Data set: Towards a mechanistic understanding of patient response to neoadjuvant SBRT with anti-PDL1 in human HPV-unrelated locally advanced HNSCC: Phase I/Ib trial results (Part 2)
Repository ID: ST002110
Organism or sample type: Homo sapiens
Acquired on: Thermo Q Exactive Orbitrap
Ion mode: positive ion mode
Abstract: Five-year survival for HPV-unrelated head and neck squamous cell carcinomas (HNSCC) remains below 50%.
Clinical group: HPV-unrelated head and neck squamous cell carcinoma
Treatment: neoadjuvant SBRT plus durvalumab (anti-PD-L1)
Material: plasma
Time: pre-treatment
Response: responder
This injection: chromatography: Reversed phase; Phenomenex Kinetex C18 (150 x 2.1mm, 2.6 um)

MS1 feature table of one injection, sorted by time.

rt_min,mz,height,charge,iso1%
2.68,248.170,1.3e3,-,-
2.68,226.216,1.3e3,-,-
2.69,84.057,1.5e4,-,-
2.69,179.093,1.5e4,-,-
2.69,783.633,2.8e3,-,-
2.69,567.325,2.0e3,-,-
2.69,172.956,1.6e3,-,-
2.70,112.519,2.1e3,-,-
2.70,116.143,1.6e3,-,-
2.71,568.339,2.9e4,1,42
2.71,132.531,1.5e4,-,-
2.71,104.107,1.0e4,-,-
2.71,590.321,8.4e3,1,23
2.71,300.289,6.5e3,-,-
2.71,796.076,4.9e3,-,-
2.71,836.669,1.9e3,-,-
2.71,86.060,1.8e3,-,-
2.73,829.554,2.5e3,-,-
2.73,221.994,1.3e3,-,-
2.73,89.115,1.2e3,-,-
2.74,786.600,1.3e5,-,-
2.74,785.588,5.2e4,-,-
2.74,105.953,5.1e4,-,-
2.74,223.988,2.6e4,-,-
2.74,112.018,2.3e4,-,-
2.74,494.323,1.5e4,-,-
2.74,759.636,1.1e4,1,58
2.74,796.525,9.0e3,-,-
2.74,752.557,5.1e3,2,55
2.74,754.535,4.6e3,-,-
2.74,809.649,4.5e3,-,-
2.74,697.525,4.2e3,1,53
2.74,838.629,3.8e3,-,-
2.74,798.537,3.7e3,-,-
2.74,797.621,3.6e3,-,-
2.74,790.572,3.3e3,-,-
2.74,820.525,3.0e3,-,-
2.74,614.483,2.6e3,-,-
2.74,570.345,2.5e3,-,-
2.74,516.306,2.4e3,-,-
2.74,268.263,1.8e3,-,-
2.74,293.098,1.8e3,-,-
2.74,254.190,1.6e3,-,-
2.74,131.533,3.7e4,-,-
2.74,174.957,8.6e3,-,-
2.74,744.553,7.3e3,1,58
2.74,772.584,6.8e3,-,-
2.74,156.991,6.7e3,-,-
2.74,831.570,5.3e3,-,-
2.74,182.022,2.8e3,-,-
2.74,781.052,2.6e3,-,-
2.74,132.102,2.2e3,-,-
2.74,285.334,2.1e3,-,-
2.74,98.961,1.9e3,-,-
2.74,151.123,1.7e3,-,-
2.74,864.521,1.6e3,-,-
2.74,326.378,1.5e3,-,-
2.74,336.326,1.4e3,-,-
2.75,326.305,1.1e4,-,-
2.75,219.976,3.2e3,-,-
2.75,806.059,2.6e3,-,-
2.75,125.000,1.9e3,-,-
2.75,91.006,1.8e3,-,-
2.76,81.045,5.6e4,-,-
2.76,140.082,4.4e4,-,-
2.76,811.666,1.9e4,1,52
2.76,84.057,1.6e4,-,-
2.76,789.618,1.3e4,1,25
2.76,734.568,1.0e4,-,-
2.76,207.017,8.7e3,-,-
2.76,835.602,8.4e3,-,-
2.76,787.663,7.7e3,-,-
2.76,792.552,6.0e3,1,74
2.76,795.608,5.0e3,-,-
2.76,796.619,4.8e3,-,-
2.76,743.575,4.0e3,-,-
2.76,774.598,3.6e3,1,43
2.76,100.039,3.6e3,-,-
2.76,801.680,3.3e3,-,-
2.76,771.069,3.2e3,-,-
2.76,107.070,3.2e3,-,-
2.76,483.408,2.9e3,-,-
2.76,866.538,2.9e3,-,-
2.76,720.589,2.9e3,-,-
2.76,143.981,2.8e3,-,-
2.76,751.573,2.7e3,-,-
2.76,226.216,2.6e3,-,-
2.76,138.102,2.6e3,-,-
2.76,429.372,2.5e3,-,-
2.76,114.074,2.3e3,-,-
2.76,85.067,2.2e3,-,-
2.76,793.053,2.2e3,-,-
2.76,522.355,2.1e3,-,-
2.76,754.592,1.7e3,-,-
2.76,815.630,1.6e3,-,-
2.76,767.541,1.6e3,-,-
2.76,498.256,1.6e3,-,-
2.76,312.326,1.4e3,-,-
2.77,758.569,3.4e5,1,45
2.77,760.583,1.5e5,-,-
2.77,808.583,6.1e4,1,57
2.77,454.292,4.0e4,1,18
2.77,675.543,1.9e4,1,42
2.77,141.983,1.5e4,-,-
2.77,226.012,1.1e4,-,-
2.77,729.590,1.1e4,-,-
2.77,184.073,9.8e3,-,-
2.77,770.567,7.3e3,-,-
2.77,443.334,6.1e3,1,30
2.77,744.589,4.8e3,1,59
2.77,727.566,4.5e3,-,-
2.77,209.013,4.4e3,-,-
2.77,797.587,4.3e3,-,-
2.77,706.588,4.1e3,-,-
2.77,763.595,3.9e3,-,-
2.77,792.588,3.7e3,-,-
2.77,717.590,3.3e3,-,-
2.77,824.554,3.2e3,-,-
2.77,227.010,2.1e3,-,-
2.78,468.308,4.6e4,1,22
2.78,139.988,4.2e4,-,-
2.78,813.683,2.2e4,-,-
2.78,785.650,1.6e4,-,-
2.78,490.290,1.1e4,1,19
2.78,476.274,9.0e3,1,24
2.78,163.133,8.9e3,-,-
2.78,217.979,8.1e3,-,-
2.78,526.431,5.8e3,1,33
2.78,815.692,4.2e3,-,-
2.78,833.649,4.1e3,-,-
2.78,346.009,3.5e3,-,-
2.78,862.509,3.5e3,-,-
2.78,152.082,3.3e3,-,-
2.78,795.068,3.3e3,-,-
2.78,706.537,2.9e3,-,-
2.78,808.075,2.6e3,-,-
2.78,208.015,2.5e3,-,-
2.78,400.764,2.4e3,2,49
2.78,218.978,1.8e3,-,-
2.78,182.962,1.3e3,-,-
2.79,104.107,1.8e4,-,-
2.79,753.558,4.0e3,1,64
2.79,90.507,4.0e3,-,-
2.79,570.355,3.9e3,-,-
2.79,399.308,3.8e3,-,-
2.79,487.360,2.8e3,-,-
2.79,818.603,2.7e3,-,-
2.79,130.086,2.2e3,-,-
2.79,380.256,1.9e3,-,-
2.79,139.050,1.7e3,-,-
2.79,352.291,1.6e3,-,-
2.79,151.097,1.3e3,-,-
2.79,172.103,1.3e3,-,-
2.79,482.404,7.3e3,-,-
2.79,337.167,6.2e3,-,-
2.79,350.326,5.9e3,-,-
2.79,355.281,4.3e3,-,-
2.79,554.176,3.9e3,-,-
2.79,797.528,3.7e3,-,-
2.79,178.991,3.5e3,-,-
2.79,746.568,3.2e3,-,-
2.79,482.360,3.0e3,-,-
2.79,482.314,2.5e3,-,-
2.79,165.113,2.3e3,-,-
2.80,480.308,4.1e4,-,-
2.80,394.352,7.0e3,1,22
2.80,438.378,6.8e3,-,-
2.80,377.326,2.6e3,-,-
2.80,199.015,1.2e3,-,-
2.81,84.057,1.5e4,-,-
2.81,133.033,1.5e3,-,-
2.81,421.351,1.2e3,-,-
2.82,407.748,1.8e3,-,-
2.82,166.026,1.1e3,-,-
2.83,269.226,9.4e4,1,22
2.83,481.311,1.3e4,-,-
2.83,502.290,1.2e4,1,24
2.83,794.604,9.4e3,-,-
2.83,778.537,5.3e3,1,45
2.83,814.626,5.1e3,-,-
2.83,700.572,5.1e3,-,-
2.83,788.671,4.2e3,-,-
2.83,746.604,3.8e3,1,48
2.83,624.280,2.8e3,-,-
2.83,93.057,2.2e3,-,-
2.83,819.571,2.2e3,-,-
2.83,116.070,1.8e3,-,-
2.83,771.606,1.5e3,-,-
2.83,221.994,1.3e3,-,-
2.84,703.574,1.5e5,1,42
2.84,788.612,3.1e4,-,-
2.84,90.507,5.2e3,-,-
2.84,531.406,4.0e3,-,-
2.84,774.656,1.7e3,-,-
2.84,718.572,1.5e3,-,-
2.85,544.339,1.8e5,1,31
2.85,742.572,4.9e3,-,-
2.85,343.286,3.7e3,-,-
2.85,707.541,2.6e3,-,-
2.85,195.123,1.8e3,-,-
2.85,84.064,1.1e5,-,-
2.85,520.339,9.8e4,1,27
2.85,566.321,4.4e4,1,33
2.85,732.553,1.9e4,-,-
2.85,814.687,1.0e4,-,-
2.85,179.093,1.0e4,-,-
2.85,741.529,2.9e3,-,-
2.85,368.425,2.4e3,-,-
2.85,125.084,2.3e3,-,-
2.85,135.066,2.2e3,-,-
2.85,300.633,1.9e3,-,-
2.85,91.504,1.6e3,-,-
2.85,129.958,1.6e3,-,-
2.85,272.258,1.5e3,-,-
2.85,282.168,1.5e3,-,-
2.85,147.076,1.3e3,-,-
2.85,227.154,1.3e3,-,-
2.86,542.321,2.1e4,1,28
2.86,256.263,1.1e4,-,-
2.86,757.556,4.6e3,-,-
2.86,112.519,3.2e3,-,-
2.86,816.586,2.8e3,-,-
2.86,742.062,2.3e3,-,-
2.87,81.045,7.7e4,-,-
2.87,113.071,6.0e4,-,-
2.87,725.556,3.1e4,-,-
2.87,99.055,2.3e4,-,-
2.87,701.558,2.1e4,-,-
2.87,84.057,1.8e4,-,-
2.87,215.983,1.4e4,-,-
2.87,132.531,1.4e4,-,-
2.87,98.071,1.2e4,-,-
2.87,786.655,9.0e3,-,-
2.87,799.668,7.5e3,1,65
2.87,110.071,5.5e3,-,-
2.87,839.512,3.3e3,-,-
2.87,162.907,1.9e3,-,-
2.87,182.154,1.8e3,-,-
2.87,720.588,1.7e3,-,-
2.88,787.603,6.6e4,-,-
2.88,733.556,9.7e3,-,-
2.88,79.990,8.6e3,-,-
2.88,769.593,6.7e3,1,62
2.88,735.572,5.6e3,-,-
2.88,158.964,3.3e3,-,-
2.88,512.334,3.2e3,-,-
2.88,106.951,2.7e3,-,-
2.88,856.581,2.7e3,-,-
2.88,733.614,2.4e3,-,-
2.88,172.956,1.9e3,-,-
2.88,497.342,1.9e3,-,-
2.88,155.154,1.9e3,-,-
2.88,775.602,1.8e3,-,-
2.89,229.199,1.6e3,-,-
2.90,282.279,1.4e4,-,-
2.90,754.060,3.3e3,-,-
2.90,508.376,3.0e3,-,-
2.90,781.052,2.3e3,-,-
2.90,809.082,2.2e3,-,-
2.90,112.021,1.6e3,-,-
2.90,724.545,1.6e3,-,-
2.91,112.896,4.5e3,-,-
2.91,103.050,4.1e3,-,-
2.91,179.933,3.0e3,-,-
2.91,123.941,2.4e3,-,-
2.91,139.988,3.8e4,-,-
2.91,835.665,4.4e3,-,-
2.91,254.248,2.0e3,-,-
2.91,793.591,2.0e3,-,-
2.91,858.596,1.8e3,-,-
2.91,91.006,1.8e3,-,-
2.91,326.378,1.7e3,-,-
2.92,516.305,2.0e4,1,30
2.92,726.560,1.4e4,-,-
2.92,768.589,9.3e3,-,-
2.92,702.562,9.1e3,-,-
2.92,438.297,4.2e3,-,-
2.92,866.540,3.5e3,-,-
2.92,268.263,2.2e3,-,-
2.92,188.978,1.7e3,-,-
2.92,226.159,1.4e3,-,-
2.93,494.323,7.0e4,1,32
2.93,224.988,2.7e3,-,-
2.93,781.616,2.6e3,-,-
2.93,574.264,2.2e3,-,-
2.93,178.949,1.7e3,-,-
2.93,172.169,1.6e3,-,-
2.93,93.057,1.5e3,-,-
2.93,137.096,1.4e3,-,-
2.94,102.066,3.0e4,-,-
2.94,723.540,5.0e3,-,-
2.94,87.092,2.9e3,-,-
2.94,840.518,2.6e3,-,-
2.94,820.581,2.2e3,-,-
2.94,214.180,2.2e3,-,-
2.94,375.214,2.1e3,-,-
2.94,818.567,1.6e3,-,-
2.94,132.032,1.2e3,-,-
2.95,122.071,1.4e4,-,-
2.95,98.071,1.1e4,-,-
2.95,161.082,9.1e3,-,-
2.95,71.060,7.9e3,-,-
2.95,175.098,5.8e3,-,-
2.95,152.082,5.5e3,-,-
2.95,148.087,4.9e3,-,-
2.95,135.066,4.5e3,-,-
2.95,135.079,3.8e3,-,-
2.95,216.981,3.7e3,-,-
2.95,177.077,2.5e3,-,-
2.95,336.326,2.3e3,-,-
2.96,354.336,4.6e3,-,-
2.96,226.180,1.5e4,-,-
2.96,540.446,3.9e3,-,-
2.96,134.071,3.8e3,-,-
2.96,200.093,3.4e3,-,-
2.96,482.323,2.6e3,-,-
2.96,836.668,2.5e3,-,-
2.96,148.935,2.5e3,-,-
2.96,197.103,2.4e3,-,-
2.96,184.112,2.2e3,-,-
2.96,172.975,2.2e3,-,-
2.96,185.989,1.8e3,-,-
2.96,429.372,1.6e3,-,-
2.97,179.093,2.4e4,-,-
2.97,84.057,1.4e4,-,-
2.97,120.025,5.1e3,-,-
2.97,137.082,4.4e3,-,-
2.97,767.541,1.7e3,-,-
2.98,103.955,8.6e4,-,-
2.98,105.953,4.0e4,-,-
2.98,104.107,2.2e4,-,-
2.98,163.098,1.9e4,-,-
2.98,136.087,1.6e4,-,-
2.98,186.981,1.1e4,-,-
2.98,122.924,8.3e3,-,-
2.98,79.990,6.7e3,-,-
2.98,96.922,6.6e3,-,-
2.98,561.412,6.3e3,-,-
2.98,120.055,4.7e3,-,-
2.98,496.420,4.1e3,-,-
2.98,464.313,3.9e3,-,-
2.98,360.362,2.7e3,-,-
2.98,228.232,2.2e3,-,-
2.98,584.473,2.2e3,-,-
2.98,797.083,2.1e3,-,-
2.98,333.334,2.0e3,-,-
2.98,86.060,1.9e3,-,-
2.98,756.077,1.8e3,-,-
2.98,240.232,1.8e3,-,-
2.98,116.082,1.7e3,-,-
2.98,256.263,1.7e3,-,-
2.98,112.021,1.7e3,-,-
2.98,774.655,1.7e3,-,-
2.98,216.923,1.6e3,-,-
2.98,771.607,1.4e3,-,-
2.98,478.293,1.4e3,-,-
2.99,81.045,1.1e5,1,4
2.99,113.071,8.5e4,1,4
2.99,140.082,8.3e4,1,6
2.99,100.063,2.6e4,-,-
2.99,85.040,2.2e4,-,-
2.99,71.060,1.6e4,-,-
2.99,98.071,1.5e4,-,-
2.99,570.355,1.1e4,1,32
2.99,138.066,1.0e4,-,-
2.99,124.050,7.5e3,-,-
2.99,72.044,7.5e3,-,-
2.99,110.071,7.0e3,-,-
2.99,100.039,5.8e3,-,-
2.99,131.081,4.8e3,-,-
2.99,408.368,4.7e3,-,-
2.99,154.097,3.2e3,-,-
2.99,107.060,3.2e3,-,-
2.99,218.103,3.1e3,-,-
2.99,592.337,2.6e3,-,-
2.99,111.055,2.3e3,-,-
2.99,193.108,1.7e3,-,-
2.99,261.131,1.6e3,-,-
2.99,282.168,1.5e3,-,-
3.00,369.297,2.7e3,-,-
3.00,501.376,2.4e3,-,-
3.01,121.023,2.0e3,-,-
3.02,111.522,4.3e3,-,-
3.02,130.086,2.5e3,-,-
3.02,226.035,2.3e3,-,-
3.02,198.017,1.5e3,-,-
3.02,228.196,2.6e4,1,11
3.02,244.190,1.2e4,-,-
3.02,198.185,4.4e3,-,-
3.02,496.339,2.7e3,-,-
3.02,771.572,2.5e3,-,-
3.02,864.522,2.1e3,-,-
3.02,192.138,1.5e3,-,-
3.02,123.941,1.5e3,-,-
3.03,524.370,7.5e4,1,28
3.03,469.388,2.2e4,-,-
3.03,756.552,8.5e3,-,-
3.03,730.537,7.3e3,1,43
3.03,457.350,3.9e3,-,-
3.03,132.035,3.7e3,-,-
